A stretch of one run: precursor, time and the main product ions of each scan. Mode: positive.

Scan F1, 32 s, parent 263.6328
227.1107;46 210.1025;7 199.1101;10 169.0568;6 157.1288;7 141.0598;9 110.0640;100 102.0476;12 86.0882;31 84.0361;81

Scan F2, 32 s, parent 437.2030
366.1678;2 235.1065;5 208.1140;1 207.1097;15 204.1013;7 203.0993;100 185.0889;1 137.0741;3 136.0697;34 119.0423;2

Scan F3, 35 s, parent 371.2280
371.2279;100 197.1245;9 187.1024;3 147.1071;14 130.0797;10 129.0955;9 129.0616;4 86.0885;11 84.0719;10 84.0356;5

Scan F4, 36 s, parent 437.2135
437.2140;100 419.2030;2 391.2057;3 269.1602;3 203.0995;4 157.0749;3 156.0719;44 141.0606;2 110.0646;31 86.0884;12

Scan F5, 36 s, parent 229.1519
229.1520;100 183.1458;2 132.0950;1 129.0966;1 117.0669;1 116.0640;24 87.0914;1 86.0882;23 84.0724;1

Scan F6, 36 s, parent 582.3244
582.3245;100 368.1919;5 343.2316;2 240.1319;8 215.1358;15 130.0996;3 129.0963;43 129.0602;5 84.0722;12 84.0365;3

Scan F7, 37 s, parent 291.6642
283.1504;13 260.1486;52 240.1299;29 215.1364;34 129.0960;100 129.0586;22 120.0754;14 118.0804;27 84.0722;35 84.0359;55

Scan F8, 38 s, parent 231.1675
231.1676;57 185.1599;13 133.0972;2 132.0965;23 129.0963;2 118.0786;3 117.0674;4 116.0637;7 87.0908;7 86.0880;100

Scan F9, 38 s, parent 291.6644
260.1463;45 240.1320;29 223.1046;20 215.1356;44 191.1135;31 129.0961;100 120.0745;63 118.0787;29 84.0722;45 84.0362;74

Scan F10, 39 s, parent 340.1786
323.1440;43 288.1075;18 266.1224;43 244.1265;63 227.1000;29 155.0880;42 147.0712;30 130.0442;18 110.0642;100 86.0877;22

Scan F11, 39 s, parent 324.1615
301.1615;18 292.1605;57 272.1336;87 269.1584;29 229.1526;29 210.0860;100 200.1470;32 183.1450;21 164.0881;29 112.0801;14

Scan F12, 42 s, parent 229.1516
229.1519;39 212.1074;5 211.1046;49 169.0933;6 141.0968;16 117.0668;4 116.0640;100 113.1002;5 86.0882;69 85.0317;5

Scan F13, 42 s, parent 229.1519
229.1514;36 211.1042;11 169.0924;2 141.0966;6 117.0678;3 116.0640;100 113.1003;3 87.0913;2 86.0881;64 85.0310;2

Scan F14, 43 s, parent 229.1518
229.1523;47 211.1062;4 141.0984;2 117.0675;4 116.0638;100 105.0613;2 87.0920;2 86.0879;64 84.0717;1 84.0355;1

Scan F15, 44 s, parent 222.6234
201.1186;32 174.1277;7 173.1236;70 166.1144;7 130.0438;100 120.0724;7 115.0797;29 86.0887;30 84.0713;7 84.0359;61

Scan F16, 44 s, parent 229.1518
229.1517;50 211.1038;3 185.1615;3 183.1092;3 132.0965;4 117.0690;6 116.0640;100 105.0659;2 87.0931;3 86.0884;71

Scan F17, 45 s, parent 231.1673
231.1674;100 212.1093;2 185.1608;16 184.1079;4 133.0980;2 132.0964;48 117.0678;23 116.0639;19 87.0916;14 86.0876;65

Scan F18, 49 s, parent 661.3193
433.2072;7 206.0961;10 205.0935;91 189.0707;11 188.0670;100 170.0560;5 159.0870;6 146.0540;24 144.0746;7 118.0578;6

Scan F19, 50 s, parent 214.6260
185.1222;17 168.0990;6 157.1292;48 131.0508;10 130.0434;100 128.0921;11 116.0637;9 115.0806;35 86.0874;39 84.0359;86

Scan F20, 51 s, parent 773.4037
546.2961;27 545.2928;100 527.2833;11 331.1606;18 316.1847;16 244.1255;7 230.1110;35 215.1360;52 195.0721;5 119.0742;9

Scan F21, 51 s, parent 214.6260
185.1256;28 166.1123;5 157.1286;23 147.0708;8 130.0449;100 128.0924;9 116.0641;7 115.0792;28 86.0877;36 84.0354;65

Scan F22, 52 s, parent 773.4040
546.2928;25 545.2921;100 527.2828;11 331.1592;18 316.1858;15 230.1103;27 216.1392;6 215.1364;42 195.0719;5 119.0755;9

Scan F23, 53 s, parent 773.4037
547.3027;5 546.2942;29 545.2924;100 527.2803;13 331.1581;19 316.1847;14 230.1109;34 216.1390;5 215.1361;45 119.0754;9

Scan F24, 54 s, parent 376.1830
376.1866;31 261.1222;57 245.0740;30 233.1256;100 217.0796;32 199.1770;21 136.0689;23 116.0643;30 102.0466;21 86.0886;54

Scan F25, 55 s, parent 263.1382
263.1374;51 244.1638;25 185.1274;5 157.1295;25 150.0538;21 147.1081;7 132.0963;5 87.0902;6 86.0882;100 84.0358;8

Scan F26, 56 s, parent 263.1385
263.1370;55 244.1630;15 157.1289;18 150.0534;19 133.0274;6 129.0956;5 87.0912;5 86.0882;100 84.0717;5 84.0368;4

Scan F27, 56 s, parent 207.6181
189.0719;14 171.1086;12 147.0667;11 143.1130;61 130.0437;100 120.0744;8 115.0803;29 102.0474;13 86.0877;41 84.0357;76

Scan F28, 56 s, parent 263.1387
263.1382;89 244.1626;16 171.1092;5 157.1281;15 150.0532;25 133.0261;6 87.0919;6 86.0883;100 84.0709;6 84.0369;6

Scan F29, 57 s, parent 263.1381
263.1366;95 244.1634;23 188.0671;8 158.1331;7 157.1297;36 150.0538;17 129.0978;5 110.0646;6 86.0882;100 84.0354;10

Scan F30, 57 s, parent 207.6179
171.1085;15 162.1034;6 147.0682;12 143.1130;53 131.0436;11 130.0436;100 121.0862;6 115.0805;27 86.0886;36 84.0359;68

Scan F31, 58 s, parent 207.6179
189.0692;20 171.1038;14 147.0681;11 143.1123;57 131.0457;6 130.0441;100 115.0786;25 101.0629;7 86.0874;30 84.0356;79

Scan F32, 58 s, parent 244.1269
244.1269;100 227.1021;23 201.1214;10 158.1149;8 147.0710;53 130.0425;11 129.0982;10 86.0875;21 84.0723;7 84.0376;7

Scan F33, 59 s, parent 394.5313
376.1881;57 251.1474;39 223.1522;67 178.1291;47 148.0555;76 130.0438;56 129.0965;39 110.0644;100 102.0475;55 84.0360;82

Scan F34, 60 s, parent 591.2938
591.2931;100 474.2534;10 361.1971;7 332.1434;31 251.1480;12 244.1256;11 223.1527;24 178.1297;17 129.0958;9 110.0645;24

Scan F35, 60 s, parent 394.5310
376.1895;68 223.1524;80 178.1298;69 148.0549;96 130.0434;66 129.0959;37 110.0636;100 102.0469;60 84.0721;34 84.0364;76

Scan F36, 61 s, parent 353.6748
260.1952;53 175.0862;60 147.1078;35 130.0799;32 129.0969;33 127.0811;100 104.0451;27 86.0874;46 84.0714;36 82.0569;15

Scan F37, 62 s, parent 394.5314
376.1897;39 251.1478;27 223.1521;51 178.1299;42 148.0554;56 130.0439;54 129.0957;29 110.0638;100 102.0481;47 84.0362;54

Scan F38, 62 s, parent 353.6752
260.1950;57 175.0849;100 147.1080;46 130.0794;37 129.0977;21 127.0804;98 104.0456;19 86.0882;54 84.0716;22 82.0566;21

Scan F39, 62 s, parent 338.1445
245.0738;57 217.0787;38 199.0671;25 181.0572;24 157.0927;28 148.0547;64 136.0714;28 130.0443;55 102.0468;87 84.0355;100

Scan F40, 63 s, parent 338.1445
245.0735;49 217.0766;40 199.0698;40 180.0737;64 148.0562;77 136.0701;22 130.0428;69 102.0472;100 84.0734;24 84.0357;87

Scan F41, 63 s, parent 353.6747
260.1957;54 175.0860;100 159.0722;30 147.1087;47 130.0802;35 129.0952;34 127.0807;75 120.0720;35 104.0454;42 86.0879;53

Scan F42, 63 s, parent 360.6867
360.6852;61 289.1565;19 247.1269;28 227.1729;32 199.1775;56 129.0959;39 116.0641;79 110.0638;52 86.0877;100 84.0716;21

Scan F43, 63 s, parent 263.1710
245.0902;30 244.1628;72 171.1081;12 157.1294;100 147.1068;22 130.0808;20 129.0950;17 110.0632;22 86.0878;95 84.0705;14

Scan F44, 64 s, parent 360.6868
360.6873;34 289.1552;14 247.1248;36 227.1729;39 199.1769;73 129.0957;25 116.0635;52 110.0640;35 86.0883;100 84.0715;13

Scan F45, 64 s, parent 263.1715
245.0895;100 244.1615;54 203.0795;40 175.0815;35 157.1290;75 147.1068;14 130.0589;18 104.0455;21 91.0469;31 86.0877;73

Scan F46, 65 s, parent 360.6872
360.6856;52 289.1562;24 247.1278;33 227.1731;46 199.1773;77 129.0956;33 116.0640;72 110.0643;47 86.0883;100 84.0717;20

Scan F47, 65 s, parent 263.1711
245.0899;100 244.1637;38 203.0795;26 175.0831;23 157.1284;61 120.0745;26 104.0449;30 91.0464;17 86.0877;64 84.0353;13

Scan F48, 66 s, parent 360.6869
360.6876;89 289.1556;36 247.1265;27 227.1730;28 199.1772;62 129.0963;49 116.0636;100 110.0640;70 86.0881;81 84.0719;24

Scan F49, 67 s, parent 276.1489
266.1235;28 249.0977;12 176.0771;9 155.0868;18 117.0649;12 116.0638;97 111.0694;8 110.0642;100 86.0888;42 84.0365;7

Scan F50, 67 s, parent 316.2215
316.2203;6 227.1717;21 203.1349;22 200.1787;7 199.1769;74 148.0545;9 142.0820;7 110.0650;10 86.0881;100 84.0744;7

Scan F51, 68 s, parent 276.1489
266.1233;24 249.0935;6 221.0985;7 155.0870;16 120.0754;6 117.0689;7 116.0639;100 111.0665;7 110.0644;89 86.0883;41

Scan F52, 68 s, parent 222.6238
201.1203;23 173.1259;79 166.1176;13 136.0910;24 130.0447;100 115.0811;20 102.0479;20 98.0509;7 86.0882;66 84.0357;92

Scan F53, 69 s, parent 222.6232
201.1230;13 173.1219;32 166.1174;11 165.0993;8 147.0708;8 130.0443;100 120.0749;18 115.0794;21 86.0865;25 84.0357;66

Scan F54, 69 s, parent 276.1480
266.1226;34 260.1114;23 259.1065;27 249.0941;15 231.1100;26 120.0746;45 116.0637;92 110.0649;100 86.0871;50 84.0366;31

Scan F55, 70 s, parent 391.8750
380.1974;21 355.1849;31 244.1267;57 230.1365;24 217.1165;57 129.0958;46 120.0751;34 86.0881;96 84.0723;100 84.0368;31

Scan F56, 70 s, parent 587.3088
587.3085;100 584.3123;15 355.1590;8 245.1124;23 218.1173;7 217.1154;76 215.1362;25 129.0965;17 86.0878;12 84.0715;22

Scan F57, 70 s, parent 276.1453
260.1086;13 259.1048;71 231.1094;38 205.0942;13 188.0662;17 120.0744;100 116.0638;30 110.0645;30 86.0880;15 84.0357;19

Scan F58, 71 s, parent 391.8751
380.1968;24 355.1837;22 244.1275;55 219.1490;19 217.1154;73 129.0963;50 120.0722;25 102.0478;25 86.0885;73 84.0726;100

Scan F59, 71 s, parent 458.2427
456.3167;7 356.1871;8 245.1110;15 242.1489;11 240.1313;8 203.0994;100 131.1111;8 129.0961;27 86.0884;50 84.0724;20

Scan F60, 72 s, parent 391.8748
355.1843;24 245.1303;15 244.1268;48 230.1373;24 217.1160;45 129.0968;39 120.0736;26 86.0881;46 84.0722;100 84.0360;18

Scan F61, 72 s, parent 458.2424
456.3171;34 341.2543;27 245.1100;30 229.1514;15 203.0992;100 199.1767;15 129.0964;38 116.0652;12 86.0885;63 84.0724;33

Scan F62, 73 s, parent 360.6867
360.6874;84 303.1542;10 289.1568;33 176.1129;13 129.0962;43 116.0640;100 110.0643;75 86.0879;11 84.0724;24 84.0355;13

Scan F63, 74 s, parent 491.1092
491.1118;5 427.1228;5 263.0096;19 245.9882;5 230.1057;11 229.1018;100 182.0005;29 171.0344;9 100.9936;5 86.0696;4

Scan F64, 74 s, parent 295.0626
295.0618;12 278.0381;9 247.0513;5 232.0416;8 186.0474;8 167.0495;7 166.0452;67 130.0141;7 120.0479;100 84.0177;18

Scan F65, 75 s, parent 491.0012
491.0023;4 427.0301;5 262.9525;20 245.9323;7 230.0536;11 229.0514;100 183.0649;4 181.9608;26 170.9968;9 100.9719;3

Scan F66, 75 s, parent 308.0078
284.0153;59 275.0142;31 240.0280;51 205.0034;45 187.9844;42 149.9879;28 129.0388;100 104.0004;41 84.0358;76 83.9993;50

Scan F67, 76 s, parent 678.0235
678.0239;100 435.0080;19 321.9716;24 303.9694;41 293.9894;9 244.0203;22 234.9770;59 216.9734;13 189.9741;27 188.9910;8

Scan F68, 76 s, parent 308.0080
284.0186;65 275.0161;35 240.0269;41 205.0035;34 187.9829;35 145.9909;32 129.0396;100 103.9989;36 84.0355;65 83.9992;44

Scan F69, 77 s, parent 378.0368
264.0253;4 263.0222;25 236.0424;8 235.0389;63 215.0445;4 137.0146;5 136.0107;100 118.9915;6 117.0156;3 116.0135;64

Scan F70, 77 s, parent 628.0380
628.0388;100 344.0305;3 313.9791;6 245.0591;2 244.0563;19 226.0535;3 147.0428;6 130.0235;3 129.0400;3 104.0001;9

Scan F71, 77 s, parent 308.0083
284.0182;67 275.0150;25 240.0277;47 211.0216;24 205.0065;41 187.9846;27 129.0405;100 103.9988;36 84.0356;46 83.9998;42

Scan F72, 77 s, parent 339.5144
321.9717;42 303.9695;43 244.0202;30 234.9766;100 227.0000;20 216.9748;29 189.9748;50 188.9909;23 164.9994;16 147.0064;23

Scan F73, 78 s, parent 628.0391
628.0384;100 313.9781;7 245.0601;3 244.0570;21 226.0535;3 147.0432;8 130.0234;4 129.0410;3 104.0003;13 84.0352;3

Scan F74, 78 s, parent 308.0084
284.0163;53 240.0281;47 208.9948;28 205.0053;33 187.9872;35 149.9875;34 129.0394;100 104.0000;36 84.0357;57 83.9984;44

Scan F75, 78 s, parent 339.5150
321.9714;60 303.9716;39 244.0212;44 234.9773;100 226.9993;16 216.9747;18 189.9749;51 188.9921;24 147.0060;17 129.9866;16

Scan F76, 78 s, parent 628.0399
628.0396;100 344.0308;3 313.9791;6 244.0564;24 226.0545;3 147.0439;8 130.0238;3 129.0407;4 103.9997;10 84.0349;4

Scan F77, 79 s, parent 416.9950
416.9958;94 415.0755;75 319.9836;56 316.0471;100 302.9636;37 284.0137;75 256.0314;64 197.0383;39 159.0188;70 125.0106;36

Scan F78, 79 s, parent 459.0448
245.0034;4 244.0216;7 243.0260;6 218.0240;11 217.0212;100 215.0439;12 197.0358;3 129.0410;3 120.0229;5 86.0502;15

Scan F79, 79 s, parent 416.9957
416.9952;95 415.0752;89 319.9843;66 316.0488;100 302.9633;43 284.0141;80 256.0303;73 197.0394;52 159.0188;52 86.0514;30

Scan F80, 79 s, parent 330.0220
312.0190;15 225.0249;19 198.0381;12 197.0391;100 140.9977;8 129.0395;10 105.9965;70 102.0029;8 86.0510;59 83.9995;35

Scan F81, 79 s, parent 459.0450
245.0041;8 244.0200;9 243.0254;6 218.0247;9 217.0211;100 215.0419;11 199.0187;3 141.0342;3 102.0037;3 86.0510;10

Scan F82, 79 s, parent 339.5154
321.9720;33 303.9689;39 244.0204;43 234.9780;100 227.0030;23 216.9746;26 189.9745;55 188.9893;22 147.0095;29 110.0162;28

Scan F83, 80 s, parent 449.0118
334.0003;25 315.9948;73 247.0006;92 203.0111;64 185.0079;62 183.0658;25 175.0271;24 130.0231;52 116.0140;69 104.0005;100

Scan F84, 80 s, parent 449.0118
333.9981;17 315.9942;79 247.0023;94 203.0111;59 185.0082;68 183.0662;29 175.0277;29 130.0247;45 116.0137;71 104.0002;100

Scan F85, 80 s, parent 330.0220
327.9820;7 312.0225;19 225.0225;14 197.0398;100 187.0559;10 110.0165;8 107.0019;9 105.9969;88 86.0510;79 83.9995;27

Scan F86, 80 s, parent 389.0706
389.0721;56 276.0345;40 270.0620;100 244.0204;42 229.0527;92 219.0357;67 171.0349;77 157.0236;36 129.0407;47 86.0509;73

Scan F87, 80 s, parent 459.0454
245.0038;3 244.0214;10 243.0279;4 218.0242;6 217.0212;100 215.0413;12 147.0075;3 102.0042;5 86.0508;11 83.9985;3

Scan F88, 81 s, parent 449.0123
333.9975;21 316.9969;15 315.9942;91 247.0016;93 203.0108;69 185.0089;61 175.0279;24 130.0245;25 116.0137;52 104.0007;100

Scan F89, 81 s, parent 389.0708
389.0686;36 270.0610;87 244.0204;37 229.0533;72 219.0372;68 171.0353;78 157.0249;50 129.0398;47 120.0063;39 86.0508;100

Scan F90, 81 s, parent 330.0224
312.0215;19 225.0238;32 198.0424;11 197.0394;100 187.0531;10 116.0116;10 105.9975;87 86.0501;66 84.0361;11 83.9999;29

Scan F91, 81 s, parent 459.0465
245.0064;5 244.0206;7 243.0263;5 218.0238;10 217.0211;100 215.0436;12 199.0182;3 147.0064;3 102.0028;4 86.0497;9

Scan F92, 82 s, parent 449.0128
333.9993;21 315.9944;78 248.0043;11 247.0020;99 203.0117;62 185.0086;61 175.0278;25 130.0238;31 116.0141;61 104.0007;100

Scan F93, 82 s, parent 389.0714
389.0711;40 276.0340;34 270.0636;72 244.0215;38 229.0528;64 219.0357;58 171.0336;75 157.0242;41 129.0411;51 86.0515;100

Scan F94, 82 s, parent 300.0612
227.0716;5 199.0918;16 186.0477;10 185.0443;21 158.0569;7 157.0606;61 142.0196;5 117.0160;8 116.0138;100 86.0507;53

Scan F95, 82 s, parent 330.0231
312.0205;21 225.0213;22 198.0414;22 197.0407;86 187.0598;25 114.0363;11 105.9965;100 86.0511;88 84.0353;14 83.9994;28

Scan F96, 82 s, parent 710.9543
710.9533;100 614.0248;22 613.0202;63 595.0184;44 413.0251;28 344.0321;43 321.0164;38 295.9970;39 167.0047;55 139.0220;29

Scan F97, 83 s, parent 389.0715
389.0701;43 276.0357;25 270.0635;97 244.0224;75 229.0531;79 219.0364;93 171.0349;89 157.0248;40 129.0415;38 86.0513;100

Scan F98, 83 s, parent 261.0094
261.0089;100 244.0577;20 233.0271;11 157.0614;18 155.0091;17 154.0006;13 136.0109;35 120.0237;7 106.9956;41 86.0518;11

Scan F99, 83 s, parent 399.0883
300.0603;2 244.0228;2 229.0549;5 217.0230;7 213.0646;7 213.0301;2 188.0289;6 187.0231;100 185.0809;12 86.0513;13

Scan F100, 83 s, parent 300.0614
234.9810;4 185.0441;11 158.0633;6 158.0430;4 157.0620;40 129.9879;5 129.0419;4 117.0153;4 116.0140;100 86.0508;56

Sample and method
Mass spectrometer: maXis
Study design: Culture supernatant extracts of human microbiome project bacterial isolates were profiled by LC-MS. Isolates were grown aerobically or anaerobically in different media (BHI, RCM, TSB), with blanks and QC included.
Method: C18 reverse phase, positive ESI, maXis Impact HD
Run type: blank
Study: HMP cultures full set
Tags: bacteria, cultures, gut
